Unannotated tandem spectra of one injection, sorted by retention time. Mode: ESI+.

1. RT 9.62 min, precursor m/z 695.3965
small peaks, below 8%: 143.1064 255.0096 267.0832 269.1269 419.2095 437.2593 447.1976 521.2676 540.2880 565.2648 621.3238 639.3282 692.4083 693.4462. mid-size peaks, 8-33%: 227.1252 593.3368 693.3787. big peaks, above 33% of base peak: 695.3944.

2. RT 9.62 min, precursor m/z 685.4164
small peaks, below 8%: 261.1088 298.0234 316.0353 355.2556 361.2271 371.0935 427.1687 682.4293. mid-size peaks, 8-33%: 207.0282 223.0212 225.0354 249.0007 279.0096 295.0081 313.0299 683.4849. big peaks, above 33% of base peak: 297.0219 315.0331.

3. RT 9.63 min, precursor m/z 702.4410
small peaks, below 8%: 296.0099 323.0753 353.0847 425.1449. mid-size peaks, 8-33%: 223.0205 225.0367 249.0011 251.0164 267.0111 295.0058 298.0244 313.0171 316.0350 369.0778 371.0952 427.1575. big peaks, above 33% of base peak: 297.0219 315.0317.

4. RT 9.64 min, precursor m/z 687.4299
small peaks, below 8%: 207.0249 211.0233 223.0186 229.0304 248.9997 299.0247 313.0118 316.0353. mid-size peaks, 8-33%: 225.0383 251.0187 269.0262 279.0157 298.0195 301.0155 371.0967 685.4785. big peaks, above 33% of base peak: 297.0214 315.0334.

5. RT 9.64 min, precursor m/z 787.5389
mid-size peaks, 8-33%: 157.1174 215.1492 331.2210 785.5739. big peaks, above 33% of base peak: 175.1314 184.0701 186.1210 389.2528 447.2970 505.3354 563.3770 621.4177 679.4606 783.5658 784.0641 784.5632 785.0666 787.5383.

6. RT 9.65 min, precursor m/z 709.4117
small peaks, below 8%: 297.0210 298.0262 315.0305 316.0331 365.1326 523.2119 577.2606 579.2779 580.2742 597.2871 607.3442 635.3359 651.3340 652.3372 653.3497 654.3523. mid-size peaks, 8-33%: 707.3973. big peaks, above 33% of base peak: 709.4120.

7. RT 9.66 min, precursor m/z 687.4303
small peaks, below 8%: 248.9999 270.0335 279.0117 301.0189 357.0821 685.5068. mid-size peaks, 8-33%: 207.0268 225.0375 267.0188 269.0282 295.0058 298.0243 316.0370 333.0425 371.0919 427.1607. big peaks, above 33% of base peak: 297.0213 315.0305.

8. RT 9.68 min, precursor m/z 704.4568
small peaks, below 8%: 269.0280 323.0732 365.1332. mid-size peaks, 8-33%: 223.0195 225.0367 249.0023 251.0160 267.0113 295.0055 298.0250 313.0171 316.0368 333.0434 371.0960 427.1538 651.3376. big peaks, above 33% of base peak: 297.0224 315.0321.

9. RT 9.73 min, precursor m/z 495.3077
small peaks, below 8%: 85.0592 104.1041 105.0325 111.1131 119.0868 125.0848 137.0868 143.1066 149.0924 173.1322 184.0780 223.1245 297.2183 331.2353 348.2593 357.2429 493.3723. big peaks, above 33% of base peak: 495.3095.

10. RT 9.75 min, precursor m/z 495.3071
small peaks, below 8%: 81.0633 123.0824 135.1121 136.1156 143.1010 145.1022 151.1058 165.0901 179.1026 189.0969 195.1693 226.0437 227.1589 315.2550 403.3490 493.3371. mid-size peaks, 8-33%: 195.0925. big peaks, above 33% of base peak: 495.3045.

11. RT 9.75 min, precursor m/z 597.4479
small peaks, below 8%: 135.0757 153.0859 177.1625 180.0796 212.0999 265.2457 275.2010 279.2298 317.1751 319.2688 340.2845 409.3730 579.4317 595.3687. mid-size peaks, 8-33%: 320.2308 595.4299. big peaks, above 33% of base peak: 319.2217 597.4478.

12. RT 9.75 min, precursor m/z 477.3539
small peaks, below 8%: 107.0763 109.0564 109.0941 118.0714 122.0974 127.0696 127.1150 149.0538 155.1023 163.1440 165.1194 167.1040 168.1051 177.1613 193.1120 321.1651 337.1081. big peaks, above 33% of base peak: 477.3513.

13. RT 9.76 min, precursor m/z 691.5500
small peaks, below 8%: 135.1096 149.0917 177.1049 213.1641 245.1535 247.1697 259.1584 315.0357 337.2509 357.2676 365.1386 508.4693 689.4681. mid-size peaks, 8-33%: 297.0207 356.2624 373.2717 689.5106. big peaks, above 33% of base peak: 355.2610.

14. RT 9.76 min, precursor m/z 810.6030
mid-size peaks, 8-33%: 157.1221 199.1285 233.1708 291.2169 337.1040 343.1034 455.2241 465.3459 807.5962. big peaks, above 33% of base peak: 117.0869 175.1292 184.0696 283.2589 495.3071 496.3070 808.5825 808.6854 810.6015.

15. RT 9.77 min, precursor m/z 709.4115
small peaks, below 8%: 115.0711 177.1100 179.0315 225.0349 297.0262 315.0270 337.0998 356.2621 365.1323 366.1336 579.2812 597.2894 607.3495 654.3518 707.3957. mid-size peaks, 8-33%: 355.2604 653.3499. big peaks, above 33% of base peak: 709.4100.

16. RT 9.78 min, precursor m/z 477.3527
small peaks, below 8%: 109.1043 125.0937 132.0944 135.1254 137.1440 151.1238 153.1166 173.1240 175.1022 175.1423 197.1484 219.0058 227.2009 271.2346 337.1018 411.3677 437.3351. big peaks, above 33% of base peak: 477.3546.

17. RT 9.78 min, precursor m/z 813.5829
mid-size peaks, 8-33%: 186.1191 273.1864 302.2048 407.2965 447.2868 563.3855 621.4205. big peaks, above 33% of base peak: 115.0730 117.0868 157.1183 175.1293 184.0707 215.1427 233.1718 291.2130 810.6006 811.5545 813.5808.

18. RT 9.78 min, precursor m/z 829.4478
small peaks, below 8%: 145.0475 315.0982 365.1364 369.0039 483.3737 515.3678 773.3823 825.5887 826.4681 826.5526 826.6050 827.5124. mid-size peaks, 8-33%: 184.0703 309.2762 407.2050 755.3727 827.6190. big peaks, above 33% of base peak: 829.4467.

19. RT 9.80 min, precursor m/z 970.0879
small peaks, below 8%: 133.0823 165.0872 310.2812 511.3823 555.4008 744.9218 967.0244. mid-size peaks, 8-33%: 496.3082 966.1252 966.7809 967.5186 967.7794 968.5338. big peaks, above 33% of base peak: 495.3079 967.1187 967.6057 968.1069 970.0949.

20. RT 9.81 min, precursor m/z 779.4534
small peaks, below 8%: 157.1177 447.2914 505.3275 723.4957 737.5079 776.4735. mid-size peaks, 8-33%: 115.0705 117.0870 146.9776 175.1302 184.0669 233.1710 337.0972 577.5103 599.4996 777.4426 777.5383. big peaks, above 33% of base peak: 779.4539.

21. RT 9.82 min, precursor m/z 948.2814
small peaks, below 8%: 133.1126 177.1481 188.1371 210.1622 483.4798 489.4603 555.5302 937.2934 944.3358 944.8281 945.9396. mid-size peaks, 8-33%: 477.4574 511.4998 943.8223. big peaks, above 33% of base peak: 945.3001 945.7993 946.3021 948.2833.

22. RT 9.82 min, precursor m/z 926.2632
small peaks, below 8%: 117.1135 175.1383 254.1929 293.1979 556.5263 915.2676 922.2963 922.8039 923.9650 924.7189. mid-size peaks, 8-33%: 555.5199 922.2089 922.9528 923.2087 924.2855. big peaks, above 33% of base peak: 923.2827 923.7880 926.2642.

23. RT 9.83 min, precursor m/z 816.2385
mid-size peaks, 8-33%: 117.1122 175.1693 184.1109 186.1613 215.1896 244.2167 389.3380 447.3899 505.4439 563.5014 621.5507 679.6054 737.6616 813.2554 813.8160 814.2628. big peaks, above 33% of base peak: 813.7610 816.2375.

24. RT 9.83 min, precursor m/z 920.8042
small peaks, below 8%: 165.1297 232.1766 273.7299 917.8669. mid-size peaks, 8-33%: 133.1121 145.0818 177.1493 254.1944 276.2091 511.4909 555.5267 556.5245 912.2731 912.7953 913.3297 914.7684 915.2658. big peaks, above 33% of base peak: 920.8054.

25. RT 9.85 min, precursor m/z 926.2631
small peaks, below 8%: 177.1461 189.1099 210.1565 232.1797 511.4878 512.4968 555.5247 557.5354 701.5306 915.7650 921.8078. mid-size peaks, 8-33%: 922.2063 922.9620 923.9529 924.2918. big peaks, above 33% of base peak: 923.2827 923.7866 926.2610.

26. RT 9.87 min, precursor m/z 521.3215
small peaks, below 8%: 109.1061 131.0802 135.1085 139.1111 159.1060 163.0687 219.1377 243.1091 261.1393 275.2057 319.2581 399.2884 452.2703 460.9602 477.3633 519.3557 519.3821. big peaks, above 33% of base peak: 521.3217.

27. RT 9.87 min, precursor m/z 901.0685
small peaks, below 8%: 166.0885 254.1443 283.1729 556.4034 896.7427. mid-size peaks, 8-33%: 133.0819 165.0879 177.1111 210.1107 221.1384 232.1252 511.3774 555.4020 890.0894 897.7469. big peaks, above 33% of base peak: 898.5920 899.0952 901.0698.

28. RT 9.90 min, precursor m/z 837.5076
small peaks, below 8%: 133.0826 166.0878 188.1011 210.1142 254.1400 309.2788 511.3748 522.3305 556.4070 833.5594 835.7028. mid-size peaks, 8-33%: 165.0883 521.3228 555.4032 834.7114 835.5298. big peaks, above 33% of base peak: 835.0315 837.5088.

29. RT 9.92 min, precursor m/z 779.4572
small peaks, below 8%: 117.0884 146.9790 185.0793 291.2122 337.1034 447.2895 505.3412 571.4036 599.4993 723.3976 723.4992 775.4337 776.6227 777.4277 777.4638 777.9425. mid-size peaks, 8-33%: 184.0700. big peaks, above 33% of base peak: 779.4570.

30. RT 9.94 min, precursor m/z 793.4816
small peaks, below 8%: 175.1313 210.1150 254.1391 556.4035 568.3083 782.4949. mid-size peaks, 8-33%: 133.0813 165.0878 188.1005 232.1242 293.1386 511.3759 555.4056 790.6729 791.5034 791.6792. big peaks, above 33% of base peak: 790.9991 793.4852.

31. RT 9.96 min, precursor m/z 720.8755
mid-size peaks, 8-33%: 215.1416 273.1898 291.2192 302.2065 308.2404 389.2496 465.3446 621.4210 679.4576. big peaks, above 33% of base peak: 115.0719 117.0878 157.1192 175.1288 233.1723 283.2600 447.2953 505.3328 563.3762.

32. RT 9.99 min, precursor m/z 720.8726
mid-size peaks, 8-33%: 99.0761 244.1615 251.1841 273.1858 389.2469 465.3354 621.4160. big peaks, above 33% of base peak: 115.0704 117.0863 157.1169 175.1289 233.1723 283.2611 291.2154 447.2926 505.3333 563.3720 679.4548.

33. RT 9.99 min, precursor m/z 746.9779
mid-size peaks, 8-33%: 166.0891 177.1088 188.1012 210.1111 221.1359 254.1397 309.2762 512.3783 556.4077 744.4977. big peaks, above 33% of base peak: 133.0813 165.0875 184.0693 249.1088 293.1351 511.3741 555.4001 746.9763.

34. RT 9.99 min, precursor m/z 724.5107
mid-size peaks, 8-33%: 247.8283 496.3288. big peaks, above 33% of base peak: 115.0710 117.0866 157.1173 175.1296 186.1185 233.1706 283.2600 284.2591 389.2516 425.3077 447.2885 505.3276 563.3782 621.4125 679.4576 680.4614.

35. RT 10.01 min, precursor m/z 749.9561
small peaks, below 8%: 133.0799 166.0859 177.1075 188.1013 210.1116 232.1281 254.1399 511.3733 746.6022. mid-size peaks, 8-33%: 165.0880 184.0699 249.1107 293.1372 555.3974 746.9781 747.4791 747.9775. big peaks, above 33% of base peak: 749.9565.

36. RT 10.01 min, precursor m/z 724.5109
big peaks, above 33% of base peak: 117.0856 133.0825 157.1187 165.0855 175.1276 221.1362 233.1726 249.1108 273.1859 293.1353 447.2946 505.3300 511.3779 555.4044 563.3761 621.4212 679.4545 722.4960.

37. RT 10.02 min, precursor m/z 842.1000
mid-size peaks, 8-33%: 115.0714 157.1188 186.1165 291.2121 505.3413 621.4261 838.5112 839.4866 840.1322 840.5310 840.5776. big peaks, above 33% of base peak: 117.0856 175.1282 233.1736 447.2951 838.4738 839.6453 842.1060.

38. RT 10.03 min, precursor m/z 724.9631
mid-size peaks, 8-33%: 210.1139 221.1350 276.1530. big peaks, above 33% of base peak: 117.0871 133.0815 165.0881 166.0864 177.1089 188.0995 233.1726 249.1090 293.1360 511.3743 512.3775 555.4019 722.4852 722.9887 724.9655.

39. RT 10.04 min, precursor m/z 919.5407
small peaks, below 8%: 133.0790 195.1428 265.1837 293.8441 309.2750 513.3930 557.4401 698.4577 915.1083 915.6837 915.7316 916.1158 916.5505 916.6860. mid-size peaks, 8-33%: 917.0723 917.5818 917.6857. big peaks, above 33% of base peak: 919.5438.

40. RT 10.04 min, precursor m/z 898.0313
small peaks, below 8%: 134.0833 254.1353 445.2216 452.3587 460.2460 467.3779 513.3934 514.3870 807.0078 894.5143 894.6907 895.4636 895.6655. mid-size peaks, 8-33%: 557.4268 895.0466 895.5510 896.0434. big peaks, above 33% of base peak: 898.0344.

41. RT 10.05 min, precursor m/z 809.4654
small peaks, below 8%: 89.0542 115.0718 145.0478 149.0942 165.0874 166.0871 175.1272 177.1086 221.1313 341.0157 365.1281 465.3693 635.3301 735.3802. mid-size peaks, 8-33%: 184.0696 284.2622. big peaks, above 33% of base peak: 283.2596 809.4637.

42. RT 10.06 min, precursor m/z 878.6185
small peaks, below 8%: 252.2656 265.2698 310.2786 538.5049. mid-size peaks, 8-33%: 506.4895 519.4917 520.4992 860.6041 861.6047 876.0160 876.5184 877.0211. big peaks, above 33% of base peak: 264.2648 309.2778 518.4901 536.5003 537.5051 875.5151.

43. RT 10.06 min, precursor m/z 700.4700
mid-size peaks, 8-33%: 149.0932 166.0880 175.0930 188.1014 221.1375 232.1285 254.1400 265.1620 512.3771 556.4059 700.4709. big peaks, above 33% of base peak: 133.0822 165.0867 177.1076 249.1090 293.1363 511.3743 555.3996.

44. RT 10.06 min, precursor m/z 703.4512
mid-size peaks, 8-33%: 166.0882 188.1005 221.1343 232.1241 250.1131 254.1408 512.3813 556.4060 700.4736 701.3968. big peaks, above 33% of base peak: 133.0813 165.0869 177.1071 249.1087 293.1353 511.3743 555.4016 703.4535.

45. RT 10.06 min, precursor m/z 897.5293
small peaks, below 8%: 161.1182 467.3830 590.3252 893.5154. mid-size peaks, 8-33%: 133.0839 166.0881 283.2571 414.2233 513.3906 557.4174 803.5474 805.5056 894.5162 894.6229 895.0463 895.5533 895.6702. big peaks, above 33% of base peak: 897.5291.

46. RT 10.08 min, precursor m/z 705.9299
small peaks, below 8%: 294.1352 701.3939. mid-size peaks, 8-33%: 133.0810 165.0860 166.0891 232.1251 249.1091 254.1417 283.1734 293.1368 511.3712 555.4031 556.4076 702.9502 703.4554 703.9485. big peaks, above 33% of base peak: 365.1337 705.9323.

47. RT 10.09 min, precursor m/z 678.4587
mid-size peaks, 8-33%: 89.0560 166.0861 210.1136 221.1329 254.1380 283.2576 366.1367 457.2307 511.3739 512.3731 555.4088. big peaks, above 33% of base peak: 133.0818 165.0874 177.1072 249.1083 293.1368 337.1005 365.1347.

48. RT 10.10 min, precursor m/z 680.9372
mid-size peaks, 8-33%: 113.0571 133.0820 144.0726 177.1100 210.1139 221.1328 250.1106 337.1039 338.1056 366.1364 511.3765 555.4037 657.3654 680.9384. big peaks, above 33% of base peak: 165.0890 249.1102 293.1353 365.1337.

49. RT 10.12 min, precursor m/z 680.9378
small peaks, below 8%: 188.1000. mid-size peaks, 8-33%: 133.0847 165.0858 166.0879 177.1081 249.1090 293.1375 294.1392 338.1020 458.2374 511.3740 555.4009 677.4689 678.4892 680.9305. big peaks, above 33% of base peak: 337.1027 365.1362 366.1389.

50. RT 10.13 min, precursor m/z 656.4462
mid-size peaks, 8-33%: 89.0549 149.0914 166.0885 210.1203 250.1141 283.1689 294.1374 511.3779 555.3967 611.3270 650.3976. big peaks, above 33% of base peak: 133.0816 165.0884 177.1100 249.1099 293.1357 653.4756 654.4781.

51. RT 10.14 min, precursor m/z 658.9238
mid-size peaks, 8-33%: 149.0926 150.0929 166.0947 217.1150 249.1101 250.1102 293.2073 414.2993 435.2280 655.3599 655.5013 656.3555 657.3665 658.9335. big peaks, above 33% of base peak: 165.0878 177.1097 293.1351 294.1388.

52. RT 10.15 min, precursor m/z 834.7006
small peaks, below 8%: 115.0719 309.2390 389.2462 497.3229 537.2684. mid-size peaks, 8-33%: 117.0867 133.0809 157.1199 175.1301 233.1717 291.2096 310.2772 365.1341 639.3323 831.9966 832.4978 834.6970. big peaks, above 33% of base peak: 309.2762.

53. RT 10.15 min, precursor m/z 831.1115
mid-size peaks, 8-33%: 115.0708 133.0816 186.1226 270.7068 513.3929 827.6128 828.4923 829.5195. big peaks, above 33% of base peak: 117.0883 159.1333 175.1281 233.1702 291.2163 309.2722 537.2713 639.3347 640.3348 829.5883.

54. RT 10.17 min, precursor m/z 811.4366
small peaks, below 8%: 146.9755 185.0731 249.1115 365.1361 471.3328 499.3301 808.5591 808.6790 809.4874 809.5875 809.6879. mid-size peaks, 8-33%: 184.0702 284.2615 338.1046 498.3250. big peaks, above 33% of base peak: 283.2601 337.1021 497.3219.

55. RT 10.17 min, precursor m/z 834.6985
small peaks, below 8%: 115.0706 291.2142 309.2220 447.2881 621.4112 831.9830. mid-size peaks, 8-33%: 117.0864 157.1182 165.0866 175.1279 233.1694 310.2794 365.1318 497.3228 537.2650 832.4941 834.6990. big peaks, above 33% of base peak: 309.2747.

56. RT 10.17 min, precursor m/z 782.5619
mid-size peaks, 8-33%: 115.0709 325.2729 365.1307 471.3392 577.5217 578.5353 600.5060 621.4153 724.4882 779.4406 780.4784 780.5197. big peaks, above 33% of base peak: 146.9798 184.0676 337.0999 599.5006 723.4877 782.5587.

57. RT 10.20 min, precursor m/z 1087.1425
small peaks, below 8%: 117.0874 187.1086 397.2913 592.4113 693.4592 734.4911 844.5607 853.5898 1084.6492. mid-size peaks, 8-33%: 175.1288 400.3028 855.5856 1084.1599 1084.2209 1084.7455 1085.1526 1085.1949. big peaks, above 33% of base peak: 1087.1439.

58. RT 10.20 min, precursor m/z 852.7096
small peaks, below 8%: 133.0824 177.1100 199.1644 283.1796 307.2621 513.3903 557.4230 599.5093 850.5484. mid-size peaks, 8-33%: 284.2638 782.5625 783.5788 849.4822 849.9874 850.4963 850.9897 852.7174. big peaks, above 33% of base peak: 283.2596.

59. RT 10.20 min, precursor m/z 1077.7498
mid-size peaks, 8-33%: 115.0721 175.1289 215.1410 233.1655 234.1745 244.1611 273.1948 291.2095 505.3448 1073.7882 1074.2628 1075.6168 1076.1221 1076.1531. big peaks, above 33% of base peak: 1074.7678 1075.2756 1075.7705 1077.7466.

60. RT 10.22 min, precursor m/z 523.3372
small peaks, below 8%: 109.0961 123.1007 129.0510 163.1463 165.0863 166.0924 180.0678 180.9911 223.1251 243.1016 247.2470 312.2672 337.2785 401.2898 481.3799 509.3826 521.3688. big peaks, above 33% of base peak: 523.3391.

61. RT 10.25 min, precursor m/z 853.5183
small peaks, below 8%: 133.0853 175.1304 188.0956 276.1610 290.7351 336.2603 337.2126 782.5628 850.6128. mid-size peaks, 8-33%: 283.2608 555.3917 849.4889 849.9916 850.5036 851.0300 851.5543 851.6136. big peaks, above 33% of base peak: 853.5181.

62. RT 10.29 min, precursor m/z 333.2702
small peaks, below 8%: 105.0509 105.9948 241.2663 273.1790. mid-size peaks, 8-33%: 150.0639. big peaks, above 33% of base peak: 105.0286 149.0543.

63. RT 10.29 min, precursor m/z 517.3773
small peaks, below 8%: 105.0246 119.0784 163.0713 165.0861 233.1683 236.1259 251.1236 261.1394 321.2670 515.3519. mid-size peaks, 8-33%: 234.1110 235.1224 517.3763. big peaks, above 33% of base peak: 233.1096.

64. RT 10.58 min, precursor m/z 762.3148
mid-size peaks, 8-33%: 133.1400 149.1570 188.1797 210.2036 221.2314 249.2170 254.2496 293.2629 515.6223 728.7599 729.2634 729.7611. big peaks, above 33% of base peak: 177.1859 184.1490 513.6131 514.6174 557.6578 558.6614.

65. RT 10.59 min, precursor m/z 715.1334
small peaks, below 8%: 210.1589 232.1768. mid-size peaks, 8-33%: 89.0738 144.1038 149.1236 166.1210 188.1416 199.1646 221.1821 265.2186 558.5400. big peaks, above 33% of base peak: 133.1105 177.1467 249.1631 293.1985 513.5021 514.5059 557.5390.

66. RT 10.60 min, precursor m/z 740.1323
mid-size peaks, 8-33%: 149.1237 188.1389 210.1581 221.1848 232.1762 249.1625 283.2333 293.2003 515.5109 558.5398 706.5842 707.0905 737.0992. big peaks, above 33% of base peak: 133.1102 177.1459 513.5021 514.5038 557.5380.

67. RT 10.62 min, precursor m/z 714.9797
small peaks, below 8%: 199.1190 232.1246 233.0969 515.3961. mid-size peaks, 8-33%: 149.0921 175.0923 188.0993 221.1339 265.1628 294.1425 558.4222. big peaks, above 33% of base peak: 133.0819 177.1087 249.1091 293.1347 513.3919 514.3972 557.4177.

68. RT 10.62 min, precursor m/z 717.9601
mid-size peaks, 8-33%: 149.0918 166.0875 210.1154 221.1350 254.1373 283.2611 294.1393 684.4213 684.9215 714.9203. big peaks, above 33% of base peak: 133.0815 177.1085 249.1099 293.1353 513.3918 514.3956 557.4183 558.4200.

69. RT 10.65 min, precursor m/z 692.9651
small peaks, below 8%: 283.1708. mid-size peaks, 8-33%: 149.0934 175.0938 189.0715 221.1336 250.1122 265.1632 294.1383 514.3944 558.4244 662.4085 662.9110. big peaks, above 33% of base peak: 133.0816 177.1080 249.1091 293.1348 513.3909 557.4180.

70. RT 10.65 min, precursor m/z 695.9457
mid-size peaks, 8-33%: 89.0557 133.0819 149.0901 177.1090 221.1375 294.1358 558.4213 663.4124 663.9152 692.4039 692.9067. big peaks, above 33% of base peak: 249.1083 293.1347 513.3929 514.3959 557.4159 662.4103 662.9071.

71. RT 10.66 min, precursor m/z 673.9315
mid-size peaks, 8-33%: 89.0547 144.0708 221.1351 243.1473 283.1709 283.2615 294.1369 458.2462 558.4227 670.8928. big peaks, above 33% of base peak: 133.0813 149.0916 177.1090 249.1078 293.1343 513.3910 514.3922 557.4178.

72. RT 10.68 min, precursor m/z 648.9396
mid-size peaks, 8-33%: 89.0556 99.0392 145.0462 175.0951 221.1324 283.1707 294.1383 327.1953 337.1011 514.3925 558.4172. big peaks, above 33% of base peak: 133.0820 149.0904 177.1097 249.1089 293.1370 513.3914 557.4152.

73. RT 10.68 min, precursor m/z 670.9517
mid-size peaks, 8-33%: 117.0874 133.0822 175.0924 219.1168 221.1380 233.1015 353.2111 413.3722 558.4196 640.4225 640.9056. big peaks, above 33% of base peak: 149.0906 177.1073 249.1080 293.1343 513.3930 514.3947 557.4169.

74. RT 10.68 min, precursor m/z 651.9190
mid-size peaks, 8-33%: 144.0744 163.1055 221.1346 250.1138 283.1700 294.1333 337.1016 339.2825 514.3943 557.4160 558.4169 650.3940. big peaks, above 33% of base peak: 133.0824 149.0929 177.1089 249.1082 293.1357 513.3913.

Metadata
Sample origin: Homo sapiens
Instrument: maXis
Study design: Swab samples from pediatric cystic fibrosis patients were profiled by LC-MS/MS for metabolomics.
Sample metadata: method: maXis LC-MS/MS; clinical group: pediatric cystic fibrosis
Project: Pediatric CF samples
